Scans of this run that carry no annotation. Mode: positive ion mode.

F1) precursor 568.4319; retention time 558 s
(102.089, 0.055)|(123.116, 0.044)|(311.295, 0.410)|(312.293, 0.054)|(328.321, 0.038)
(368.353, 1.000)|(369.353, 0.244)|(370.358, 0.025)|(394.368, 0.045)

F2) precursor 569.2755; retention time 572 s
(229.157, 0.295)|(230.161, 0.067)|(247.167, 0.061)|(275.117, 1.000)|(276.119, 0.188)
(368.355, 0.218)|(481.280, 0.194)|(482.289, 0.099)

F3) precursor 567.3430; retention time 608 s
(157.101, 0.365)|(219.176, 0.260)|(236.119, 0.061)|(251.144, 0.163)|(307.206, 0.313)
(308.212, 0.070)|(310.312, 0.048)|(363.269, 1.000)|(364.271, 0.176)|(513.375, 0.101)

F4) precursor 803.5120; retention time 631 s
(301.141, 0.162)|(413.266, 1.000)|(414.269, 0.285)|(415.272, 0.035)

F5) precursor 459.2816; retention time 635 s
(147.119, 0.033)|(159.020, 0.042)|(235.052, 0.720)|(236.052, 0.080)|(291.114, 1.000)
(292.117, 0.166)|(347.177, 0.776)|(348.180, 0.164)

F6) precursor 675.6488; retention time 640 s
(149.132, 0.040)|(198.185, 0.041)|(212.200, 0.047)|(226.217, 0.041)|(240.234, 0.044)
(254.251, 0.048)|(268.264, 0.053)|(303.306, 0.219)|(304.309, 0.064)|(321.316, 0.390)
(322.320, 0.075)|(338.343, 1.000)|(339.346, 0.261)|(340.353, 0.040)

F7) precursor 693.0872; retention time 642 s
(188.144, 0.218)|(223.063, 0.255)|(225.051, 0.218)|(234.149, 1.000)|(282.051, 0.149)
(299.064, 0.267)|(301.063, 0.166)|(400.986, 0.205)|(402.979, 0.328)|(403.984, 0.144)
(417.035, 0.167)|(419.990, 0.249)|(420.995, 0.265)|(491.055, 0.163)

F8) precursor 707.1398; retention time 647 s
(223.067, 0.500)|(225.052, 0.407)|(285.012, 0.476)|(299.064, 0.586)|(300.068, 0.297)
(301.060, 0.578)|(343.018, 0.279)|(355.070, 1.000)|(356.071, 0.773)|(357.071, 0.999)
(358.068, 0.340)|(359.035, 0.459)|(360.031, 0.401)|(361.028, 0.342)

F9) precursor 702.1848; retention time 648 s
(223.066, 0.292)|(225.045, 0.221)|(267.001, 0.120)|(281.053, 0.171)|(285.009, 0.335)
(299.061, 0.561)|(300.063, 0.145)|(341.019, 0.157)|(355.070, 1.000)|(356.069, 0.355)
(357.068, 0.159)|(359.029, 0.405)|(360.029, 0.106)|(429.091, 0.103)

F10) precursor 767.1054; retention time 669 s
(149.045, 0.501)|(167.055, 0.438)|(223.067, 0.712)|(225.049, 0.548)|(299.063, 0.801)
(356.075, 0.479)|(357.065, 0.442)|(400.983, 0.645)|(401.987, 0.664)|(402.983, 1.000)
(418.996, 0.759)|(419.996, 0.590)|(420.995, 0.786)|(491.055, 0.606)

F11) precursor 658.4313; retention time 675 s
(154.159, 0.181)|(200.165, 1.000)|(201.167, 0.122)

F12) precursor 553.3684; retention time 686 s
(263.198, 0.072)|(312.173, 0.031)|(313.182, 1.000)|(314.183, 0.219)|(315.181, 0.054)

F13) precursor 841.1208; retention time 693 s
(147.065, 0.523)|(149.044, 0.482)|(299.062, 0.727)|(355.070, 0.943)|(356.069, 1.000)
(357.065, 0.775)|(400.986, 0.450)|(418.992, 0.695)|(419.994, 0.514)|(420.991, 0.672)
(475.005, 0.555)|(476.005, 0.769)|(477.005, 0.604)|(490.059, 0.443)

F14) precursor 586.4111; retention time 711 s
(362.193, 0.075)|(418.251, 0.270)|(419.251, 0.112)|(474.315, 1.000)|(475.314, 0.327)
(530.375, 0.281)|(531.382, 0.101)

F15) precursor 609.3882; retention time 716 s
(369.210, 1.000)|(441.228, 0.856)|(442.228, 0.473)

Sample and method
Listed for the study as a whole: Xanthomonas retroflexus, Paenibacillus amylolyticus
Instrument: microTOF LC
Extract: pooled methanol, butanol and ethyl acetate
Time: 24 h
Medium: 50% tryptic soy agar
Title: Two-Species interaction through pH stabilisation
